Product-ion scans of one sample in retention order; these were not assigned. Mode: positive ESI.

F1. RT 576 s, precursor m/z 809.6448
807.630; 68%
809.646; 100%

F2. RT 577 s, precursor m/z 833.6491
309.282; 2%
310.280; 3%
310.364; 1%
311.293; 2%
551.393; 2%
605.441; 1%
829.691; 2%
830.246; 1%
830.703; 3%
833.649; 100%

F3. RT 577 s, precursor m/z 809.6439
283.261; 3%
309.278; 7%
311.294; 3%
535.271; 7%
805.535; 3%
807.632; 56%
809.648; 100%

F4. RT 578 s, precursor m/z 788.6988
246.176; 4%
283.262; 16%
284.273; 10%
309.272; 4%
311.294; 24%
747.518; 6%
784.638; 13%
786.011; 5%
787.052; 5%
788.700; 100%

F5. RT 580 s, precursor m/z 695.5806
283.270; 1%
284.267; 2%
312.294; 2%
359.276; 1%
379.313; 1%
429.306; 1%
692.488; 1%
693.458; 1%
693.601; 1%
695.583; 100%

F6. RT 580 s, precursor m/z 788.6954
170.119; 7%
213.065; 5%
283.265; 32%
308.294; 4%
309.279; 7%
311.292; 20%
725.617; 4%
786.626; 5%
786.680; 6%
788.698; 100%

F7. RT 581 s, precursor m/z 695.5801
117.091; 1%
285.272; 1%
305.177; 1%
311.284; 1%
312.306; 2%
666.584; 2%
692.457; 2%
693.459; 1%
693.560; 3%
695.581; 100%

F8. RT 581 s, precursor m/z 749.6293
185.183; 4%
259.243; 4%
265.242; 4%
284.267; 4%
285.266; 5%
311.293; 9%
313.302; 4%
746.671; 5%
747.688; 10%
749.625; 100%

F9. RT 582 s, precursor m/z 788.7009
125.078; 9%
283.259; 11%
309.281; 24%
310.286; 8%
311.293; 24%
312.299; 12%
385.131; 9%
786.664; 11%
786.712; 8%
788.698; 100%

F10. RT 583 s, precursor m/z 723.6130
95.080; 2%
311.288; 2%
312.302; 2%
393.271; 2%
545.399; 1%
663.458; 3%
719.661; 3%
721.412; 2%
721.595; 8%
723.612; 100%

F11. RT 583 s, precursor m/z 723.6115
163.074; 4%
251.044; 3%
273.181; 3%
311.300; 7%
313.300; 3%
383.136; 3%
409.301; 4%
607.252; 4%
721.601; 19%
723.609; 100%

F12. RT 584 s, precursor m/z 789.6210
175.126; 2%
309.279; 4%
310.276; 2%
311.286; 2%
567.326; 1%
612.399; 2%
747.496; 1%
763.016; 1%
786.690; 2%
789.624; 100%

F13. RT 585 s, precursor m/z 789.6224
87.045; 1%
187.037; 2%
191.109; 1%
309.284; 2%
311.295; 2%
312.298; 1%
771.926; 1%
786.686; 1%
787.050; 2%
789.624; 100%

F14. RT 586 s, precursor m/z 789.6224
124.092; 1%
309.280; 2%
310.283; 1%
311.293; 1%
326.320; 1%
785.602; 1%
786.675; 1%
787.601; 1%
787.653; 1%
789.622; 100%

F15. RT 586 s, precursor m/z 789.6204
124.086; 3%
311.301; 2%
525.365; 1%
593.392; 1%
773.554; 1%
786.677; 1%
786.715; 2%
787.431; 1%
787.647; 1%
789.624; 100%

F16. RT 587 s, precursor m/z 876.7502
269.249; 4%
283.265; 7%
297.278; 5%
311.295; 100%
312.299; 25%
876.749; 22%

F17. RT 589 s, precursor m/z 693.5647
115.113; 1%
191.098; 1%
233.172; 1%
255.231; 1%
283.265; 1%
310.281; 1%
437.313; 1%
690.446; 1%
691.460; 3%
693.565; 100%

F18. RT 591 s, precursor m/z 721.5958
284.273; 3%
311.293; 2%
719.516; 2%
719.580; 38%
721.596; 100%

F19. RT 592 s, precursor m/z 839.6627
117.090; 2%
269.243; 1%
271.263; 1%
283.265; 1%
597.428; 1%
829.245; 1%
835.705; 1%
836.708; 1%
837.681; 14%
839.658; 100%

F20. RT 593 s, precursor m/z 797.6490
311.299; 2%
747.489; 2%
793.495; 2%
793.695; 3%
794.716; 2%
795.635; 40%
797.647; 100%

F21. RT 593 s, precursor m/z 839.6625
312.302; 1%
837.681; 32%
839.662; 100%

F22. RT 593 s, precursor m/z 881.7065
85.101; 1%
213.052; 1%
213.983; 1%
283.266; 2%
284.266; 1%
311.295; 3%
312.303; 1%
377.160; 1%
878.738; 1%
881.705; 100%

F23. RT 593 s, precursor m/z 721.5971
281.107; 1%
283.260; 1%
309.273; 2%
312.299; 1%
314.314; 1%
437.329; 1%
719.508; 1%
719.579; 14%
721.597; 100%

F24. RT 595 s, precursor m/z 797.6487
283.266; 2%
311.292; 3%
313.302; 3%
793.499; 3%
794.495; 2%
795.635; 39%
797.648; 100%

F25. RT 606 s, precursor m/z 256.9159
115.963; 55%
116.972; 20%
133.975; 41%
203.887; 27%
210.886; 22%
215.891; 24%
228.894; 41%
232.914; 21%
233.896; 54%
251.912; 100%

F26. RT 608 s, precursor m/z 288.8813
162.875; 33%
165.117; 62%
204.884; 30%
208.883; 47%
226.892; 49%
244.889; 26%
254.891; 34%
255.918; 25%
282.882; 100%
284.881; 44%

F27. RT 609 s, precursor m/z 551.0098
115.963; 94%
117.961; 30%
133.972; 100%
151.982; 27%
247.936; 44%
471.990; 31%
480.987; 41%
526.996; 27%
527.998; 42%
536.996; 48%

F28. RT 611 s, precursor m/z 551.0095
95.009; 31%
113.964; 22%
115.961; 66%
133.970; 100%
151.982; 38%
247.933; 28%
250.912; 24%
321.934; 32%
526.987; 27%
527.995; 30%

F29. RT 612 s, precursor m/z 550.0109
95.011; 24%
113.966; 14%
115.958; 81%
133.970; 100%
151.979; 20%
229.925; 15%
247.932; 22%
470.981; 13%
526.999; 34%
527.994; 16%

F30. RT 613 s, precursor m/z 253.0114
84.958; 15%
99.985; 23%
115.964; 33%
116.972; 19%
117.997; 19%
133.972; 100%
229.908; 16%
229.996; 51%
246.936; 15%
247.969; 32%

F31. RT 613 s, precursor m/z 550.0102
95.009; 11%
115.959; 62%
133.971; 100%
151.981; 23%
246.925; 12%
247.931; 15%
470.984; 29%
526.994; 42%
527.495; 9%
528.007; 13%

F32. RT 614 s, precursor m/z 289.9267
84.958; 17%
133.968; 27%
190.878; 19%
215.900; 31%
226.895; 100%
230.135; 19%
254.891; 48%
264.873; 16%
282.885; 59%
283.887; 53%

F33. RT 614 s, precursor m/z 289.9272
133.970; 14%
180.889; 20%
198.899; 18%
208.881; 23%
226.895; 100%
246.861; 12%
254.889; 20%
264.868; 17%
282.883; 40%
283.883; 14%

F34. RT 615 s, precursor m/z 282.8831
119.978; 14%
190.870; 21%
198.900; 15%
208.884; 35%
226.892; 34%
231.903; 19%
249.919; 19%
254.890; 22%
259.893; 100%
282.881; 36%

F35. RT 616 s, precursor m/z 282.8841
208.882; 20%
226.899; 67%
231.903; 22%
236.876; 24%
249.906; 19%
259.899; 100%
260.896; 21%
264.870; 24%
278.899; 26%
282.883; 46%

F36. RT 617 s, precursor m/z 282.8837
208.881; 27%
209.881; 18%
213.887; 19%
226.895; 100%
231.899; 22%
236.879; 21%
241.885; 49%
249.915; 19%
259.893; 99%
282.887; 60%

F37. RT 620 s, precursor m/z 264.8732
179.879; 17%
190.873; 34%
208.884; 25%
209.885; 20%
214.902; 16%
226.894; 100%
238.898; 25%
249.912; 16%
254.889; 99%
264.870; 90%

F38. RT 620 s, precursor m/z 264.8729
180.886; 20%
198.903; 20%
206.890; 25%
208.876; 19%
215.903; 42%
225.898; 15%
226.896; 100%
227.890; 16%
238.894; 43%
254.889; 54%

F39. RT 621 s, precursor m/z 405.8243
180.889; 42%
208.885; 42%
226.895; 42%
254.889; 36%
264.822; 41%
274.801; 30%
326.824; 36%
334.811; 36%
336.805; 87%
354.812; 100%

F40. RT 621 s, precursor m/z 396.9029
174.992; 14%
182.884; 29%
200.893; 14%
226.890; 32%
228.890; 42%
238.872; 19%
254.889; 23%
256.885; 100%
350.870; 89%
351.870; 18%

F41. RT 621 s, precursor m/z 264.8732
159.969; 15%
180.887; 28%
196.878; 18%
208.884; 48%
219.879; 15%
224.898; 21%
226.894; 100%
238.897; 23%
239.902; 16%
254.888; 74%

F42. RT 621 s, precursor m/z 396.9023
182.886; 20%
210.881; 17%
214.894; 12%
226.895; 22%
228.888; 29%
238.875; 16%
254.889; 22%
256.884; 43%
350.872; 100%
356.816; 13%

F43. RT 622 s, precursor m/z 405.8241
190.872; 31%
208.884; 28%
226.894; 99%
254.892; 28%
290.796; 26%
314.816; 27%
326.819; 35%
336.804; 100%
337.807; 32%
354.812; 69%

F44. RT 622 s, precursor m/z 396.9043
197.884; 9%
210.877; 10%
220.862; 9%
228.887; 30%
254.886; 16%
256.884; 74%
266.915; 13%
348.880; 12%
350.871; 100%
373.887; 11%

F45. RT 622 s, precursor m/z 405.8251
226.892; 25%
246.813; 18%
274.803; 16%
308.810; 20%
318.787; 20%
336.803; 100%
352.819; 17%
354.813; 49%
355.814; 24%
381.804; 36%

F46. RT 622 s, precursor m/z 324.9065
158.883; 14%
178.891; 14%
194.887; 17%
222.907; 13%
224.898; 100%
226.893; 13%
262.884; 22%
280.887; 46%
282.883; 14%
313.359; 17%

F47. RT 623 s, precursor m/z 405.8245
172.862; 20%
180.884; 27%
190.875; 28%
226.894; 51%
314.822; 23%
336.802; 88%
352.821; 27%
354.812; 100%
356.819; 21%
381.801; 40%

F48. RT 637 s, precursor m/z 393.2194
149.026; 21%
172.992; 17%
177.978; 20%
227.029; 19%
305.120; 19%
329.177; 20%
347.189; 100%
347.344; 18%
348.186; 22%
365.203; 30%

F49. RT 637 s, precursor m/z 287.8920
127.863; 14%
133.972; 16%
190.868; 13%
201.864; 16%
226.895; 100%
232.890; 13%
255.921; 18%
264.870; 23%
268.881; 14%
282.885; 87%

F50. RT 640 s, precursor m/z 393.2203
149.022; 62%
307.135; 33%
327.162; 21%
329.179; 35%
347.188; 100%
348.198; 48%
359.856; 22%
365.202; 25%
377.307; 22%
380.840; 21%

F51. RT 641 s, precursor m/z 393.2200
149.023; 70%
256.882; 14%
267.901; 18%
329.174; 37%
345.182; 17%
347.193; 100%
348.191; 49%
348.877; 26%
365.198; 28%
370.972; 17%

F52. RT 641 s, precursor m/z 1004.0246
80.050; 11%
609.879; 12%
670.473; 11%
744.891; 12%
754.890; 14%
852.866; 20%
923.642; 13%
943.996; 100%
944.993; 25%
973.682; 11%

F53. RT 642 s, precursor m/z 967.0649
90.989; 9%
155.001; 10%
321.928; 10%
339.935; 8%
453.946; 14%
677.963; 13%
682.423; 8%
789.995; 8%
922.008; 100%
923.014; 33%

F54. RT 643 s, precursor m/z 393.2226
138.983; 15%
150.983; 12%
295.924; 13%
307.142; 22%
325.151; 13%
329.181; 15%
347.191; 100%
348.184; 19%
365.203; 18%
366.201; 28%

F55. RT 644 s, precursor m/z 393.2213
139.020; 15%
148.991; 14%
149.025; 15%
311.164; 14%
327.158; 21%
329.191; 18%
330.184; 20%
347.192; 100%
348.187; 20%
365.200; 22%

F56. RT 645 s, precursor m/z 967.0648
245.933; 15%
249.934; 8%
546.972; 6%
711.647; 10%
802.000; 11%
891.580; 7%
921.900; 7%
922.016; 100%
922.993; 24%
924.018; 6%

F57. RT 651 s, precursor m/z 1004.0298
84.913; 9%
544.555; 8%
612.317; 8%
683.284; 8%
823.587; 9%
881.033; 8%
921.998; 13%
943.987; 100%
944.979; 18%
948.767; 9%

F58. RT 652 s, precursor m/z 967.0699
82.025; 12%
173.995; 13%
247.932; 30%
321.932; 17%
704.568; 12%
789.982; 17%
882.970; 14%
921.897; 21%
922.008; 100%
923.017; 38%

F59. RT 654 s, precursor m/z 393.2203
97.969; 17%
158.996; 18%
191.023; 20%
255.094; 19%
329.180; 28%
333.329; 24%
347.188; 100%
348.189; 18%
365.201; 31%
366.205; 25%

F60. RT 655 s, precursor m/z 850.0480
227.922; 10%
228.922; 7%
245.938; 7%
246.920; 9%
319.926; 8%
494.701; 10%
675.991; 14%
735.857; 8%
808.004; 100%
809.007; 29%

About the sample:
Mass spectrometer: maXis
Run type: blank
Study: AMG 500 09202016
Keywords: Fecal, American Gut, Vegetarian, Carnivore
